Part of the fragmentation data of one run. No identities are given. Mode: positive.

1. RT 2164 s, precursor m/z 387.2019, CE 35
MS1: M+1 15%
strong (>30%): 299.1297 285.1515 331.1201 197.0221 127.0732
medium (5-30%): 369.1987 266.8722 210.9907 215.1205 131.0809

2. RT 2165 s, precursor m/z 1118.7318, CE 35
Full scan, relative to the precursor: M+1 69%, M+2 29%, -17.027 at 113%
strong (>30%): 989.0643 990.1689 827.2806
medium (5-30%): 551.1285 682.5186 1005.2678 804.5601

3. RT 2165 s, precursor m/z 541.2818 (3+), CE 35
strong (>30%): 736.5550
medium (5-30%): 491.3289 509.6928 525.7414 680.1161

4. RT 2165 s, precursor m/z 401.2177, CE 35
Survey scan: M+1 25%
strong (>30%): 313.0924 197.0767 299.2133 127.1123
medium (5-30%): 211.1480 307.0660 285.2526 281.2042 310.3716 383.3904 267.1490 386.2548 227.8964 357.0734 366.0674 365.2839 382.7221 237.1553
weak (<5%): 174.1134 215.0398 325.2047 130.0106

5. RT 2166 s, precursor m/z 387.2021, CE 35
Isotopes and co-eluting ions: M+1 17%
strong (>30%): 299.1523 197.0228 285.1483 331.0741 127.1188
medium (5-30%): 369.1077 266.9867 215.1452 210.8185 131.1588 280.9364

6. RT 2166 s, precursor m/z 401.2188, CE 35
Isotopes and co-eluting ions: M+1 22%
strong (>30%): 127.0970 299.1700 197.0228 313.1546
medium (5-30%): 383.3560 284.8876 240.2121 372.7076 266.9418 211.1727 355.0099 307.2208 355.7235 374.3726 215.1630 397.1423 309.1752
weak (<5%): 311.3146 303.1951 146.9602

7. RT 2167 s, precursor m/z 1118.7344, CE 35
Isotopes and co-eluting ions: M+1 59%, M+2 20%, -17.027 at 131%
strong (>30%): 783.2972 543.9832 455.8528 827.5663 1101.2529 1090.6479 894.5260
medium (5-30%): 496.3000 889.0077 1023.3209 590.1642 941.6957

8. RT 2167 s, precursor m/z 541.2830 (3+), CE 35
strong (>30%): 736.5344
medium (5-30%): 491.3585 509.7392 680.0402 525.5702

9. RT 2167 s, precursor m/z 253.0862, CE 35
strong (>30%): 151.0276
medium (5-30%): 235.1931 206.9998 237.9852 128.9661 152.0627 224.9637
weak (<5%): 239.0505 248.7791

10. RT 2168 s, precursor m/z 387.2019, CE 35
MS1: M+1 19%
strong (>30%): 299.1865 285.1481 197.0905
medium (5-30%): 127.0930 331.2069 369.1599 211.0491 280.9921 266.8381 131.0486 215.1960
weak (<5%): 368.3503

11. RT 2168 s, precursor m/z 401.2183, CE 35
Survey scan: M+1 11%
strong (>30%): 313.2121 197.0406 285.2496 299.1657 131.1587
medium (5-30%): 214.9297 240.2133 281.1009 373.1602 266.9727 224.8138 211.2179 382.4337 373.7738 251.1378 310.8936
weak (<5%): 250.0569 317.1981 228.1468

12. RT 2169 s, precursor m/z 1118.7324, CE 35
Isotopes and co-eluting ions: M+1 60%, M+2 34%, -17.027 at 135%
strong (>30%): 1086.8945 878.1322 681.3871 783.4006 956.2456 516.1830 926.5509 894.6685 827.3540
medium (5-30%): 763.2698 1103.1938 1100.0139

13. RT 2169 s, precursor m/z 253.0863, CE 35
strong (>30%): 151.1567
medium (5-30%): 235.1976 238.1947 225.1184 185.1221 152.1817 179.0074 183.2088

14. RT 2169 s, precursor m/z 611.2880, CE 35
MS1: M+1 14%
strong (>30%): 450.2569 399.2673 398.2605 449.2199 579.3398 397.2123
medium (5-30%): 448.2278 438.2329 195.1544 367.2357 437.1573 365.2567 370.2432 366.1796 369.2017 196.1191 578.5963 436.2133 237.2209
weak (<5%): 197.0910 236.1966

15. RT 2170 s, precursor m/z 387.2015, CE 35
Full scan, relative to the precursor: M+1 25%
strong (>30%): 299.2221 285.2000 127.0931 197.0656
medium (5-30%): 369.2003 211.0656 215.0815 266.8301 280.9870 331.1922
weak (<5%): 317.1695 130.9165

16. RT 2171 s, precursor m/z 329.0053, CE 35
strong (>30%): 252.9184 250.9254
medium (5-30%): 175.0775 177.0318 99.1171

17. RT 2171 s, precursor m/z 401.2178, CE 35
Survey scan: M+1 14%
strong (>30%): 313.0768 285.1707 197.0197 127.1562 299.2181 317.0652
medium (5-30%): 215.0545 378.8116 318.2018 240.2892 343.1011 363.0944 382.9543 345.0659 357.1326 365.8621 225.1088 380.8023
weak (<5%): 257.1325 347.1286 333.9602 267.3190

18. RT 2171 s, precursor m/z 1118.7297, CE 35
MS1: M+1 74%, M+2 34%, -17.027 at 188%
strong (>30%): 1062.9323 989.1760 542.3832 501.3696 956.6428 609.5117 986.2640 623.7323 846.1780
medium (5-30%): 1048.4941 494.2457 911.5668

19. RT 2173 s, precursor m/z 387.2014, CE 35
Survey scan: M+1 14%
strong (>30%): 299.1983 285.1429 197.1352
medium (5-30%): 127.1324 369.2375 266.7345 210.9706
weak (<5%): 214.7706 281.1899

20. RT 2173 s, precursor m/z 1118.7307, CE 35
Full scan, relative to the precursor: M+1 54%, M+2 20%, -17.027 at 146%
strong (>30%): 1057.8433 1020.4810 1055.2108 956.4812 1032.5751 681.1934 827.4037 579.6720 1043.1993 1047.6344 938.4574 706.2314
medium (5-30%): 811.2679 564.2284

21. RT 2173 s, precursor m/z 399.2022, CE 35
strong (>30%): 317.1225 313.1950 127.1380 197.0287 285.0887 299.1744
medium (5-30%): 325.2744 382.4653 131.0761 266.8845 383.2744 280.9335 303.3381 355.1515 270.9871 174.2023 386.2599 243.0545 329.9290 345.2096 151.0973 339.3970

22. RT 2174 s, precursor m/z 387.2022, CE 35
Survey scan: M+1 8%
strong (>30%): 299.1947 285.2265 127.0383 197.0220
medium (5-30%): 369.2797 210.9681 281.1265
weak (<5%): 267.0310

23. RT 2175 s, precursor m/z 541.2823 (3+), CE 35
strong (>30%): 736.5284
medium (5-30%): 491.3428 509.6772 525.6500

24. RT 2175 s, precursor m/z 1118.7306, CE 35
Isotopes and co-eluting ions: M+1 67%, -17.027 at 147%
strong (>30%): 774.9163 663.5381 414.3521 827.6807
medium (5-30%): 808.1925 1091.0684 905.2922 602.5521

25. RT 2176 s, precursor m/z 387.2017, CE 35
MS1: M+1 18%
strong (>30%): 299.1451 196.9854 285.1929 127.0879
medium (5-30%): 369.2244 266.7682 211.0241 215.2213
weak (<5%): 342.7927 280.8273

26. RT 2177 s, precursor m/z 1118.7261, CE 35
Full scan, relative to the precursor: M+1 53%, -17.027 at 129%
strong (>30%): 937.9862 795.5375 975.6510

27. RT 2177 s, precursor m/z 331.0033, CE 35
strong (>30%): 252.9285 254.9896
medium (5-30%): 176.9451 316.1145 175.0686 99.0482

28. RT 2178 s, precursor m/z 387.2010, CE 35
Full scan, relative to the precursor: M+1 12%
strong (>30%): 299.1746 285.0653 127.1396 197.0129 369.2679
medium (5-30%): 266.9873 351.1555 281.0563 211.0605 131.0564
weak (<5%): 303.1304

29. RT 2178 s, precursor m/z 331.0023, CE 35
strong (>30%): 252.9390 255.0578
medium (5-30%): 177.0115 316.1066 174.9370 99.0575

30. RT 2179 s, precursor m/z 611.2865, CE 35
strong (>30%): 450.2516 399.2638 398.2439 449.2437 579.2807 397.2229
medium (5-30%): 448.2338 195.0780 438.2254 367.3083 366.2625 370.1739 369.2141 196.1367 437.1793 237.2275 594.1649 236.1938 365.3458 436.2561 593.2488 197.1073

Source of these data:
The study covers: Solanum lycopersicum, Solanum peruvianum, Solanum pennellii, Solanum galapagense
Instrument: LTQ-FT (Thermo Fisher Scientific)
This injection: cultivar: LA0716; tissue: fruit; organism: Solanum pennellii
Title: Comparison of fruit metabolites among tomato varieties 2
